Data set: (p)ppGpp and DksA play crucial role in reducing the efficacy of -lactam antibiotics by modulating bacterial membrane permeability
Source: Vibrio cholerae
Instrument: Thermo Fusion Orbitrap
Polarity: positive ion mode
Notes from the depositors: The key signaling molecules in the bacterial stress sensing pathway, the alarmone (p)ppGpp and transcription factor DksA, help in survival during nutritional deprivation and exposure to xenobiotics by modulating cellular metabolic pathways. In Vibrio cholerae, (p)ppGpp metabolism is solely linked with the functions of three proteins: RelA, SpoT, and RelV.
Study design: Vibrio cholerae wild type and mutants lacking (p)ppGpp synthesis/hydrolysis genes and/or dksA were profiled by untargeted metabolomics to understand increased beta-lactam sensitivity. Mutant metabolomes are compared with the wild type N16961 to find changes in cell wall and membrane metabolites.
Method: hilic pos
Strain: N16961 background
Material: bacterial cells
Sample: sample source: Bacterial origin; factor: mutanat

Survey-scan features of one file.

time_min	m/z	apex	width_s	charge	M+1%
1.82	154.086	5.7e3	12	-	-
1.85	150.055	3.8e4	12	-	-
1.85	256.300	1.6e4	9	-	-
1.85	337.314	6.1e3	34	-	-
1.85	115.075	5.6e3	21	-	-
1.85	252.181	5.5e3	27	-	-
1.88	158.081	6.5e4	18	-	-
1.88	251.150	2.7e4	19	-	-
1.88	734.993	2.4e4	50	-	-
1.88	137.046	2.0e4	23	-	-
1.88	130.159	1.7e4	62	-	-
1.88	156.984	1.4e4	44	-	-
1.88	364.261	9.6e3	9	-	-
1.88	411.983	9.0e3	48	-	-
1.88	372.243	9.0e3	9	-	-
1.88	256.264	5.4e3	30	-	-
1.91	214.155	6.2e4	18	1	13
1.91	741.984	2.7e4	50	-	-
1.91	72.081	5.6e3	12	-	-
1.91	989.547	5.3e3	11	-	-
1.91	564.338	5.2e3	28	-	-
1.91	563.024	5.1e3	21	-	-
1.94	170.081	6.1e4	16	-	-
1.94	228.171	2.2e4	18	-	-
1.94	886.536	1.7e4	46	-	-
1.94	363.261	1.3e4	9	-	-
1.94	722.016	1.2e4	50	-	-
1.94	358.228	8.9e3	9	-	-
1.94	625.994	7.4e3	37	-	-
1.94	315.134	6.1e3	16	-	-
1.96	718.022	2.7e4	50	-	-
1.96	720.536	1.2e4	46	-	-
1.96	108.993	1.2e4	48	-	-
1.96	482.022	1.0e4	43	-	-
1.96	738.987	9.5e3	48	-	-
1.96	197.973	9.2e3	46	-	-
1.96	274.201	8.4e3	18	-	-
1.96	990.545	7.0e3	12	1	93
1.96	238.228	6.7e3	16	-	-
1.96	244.264	6.3e3	14	-	-
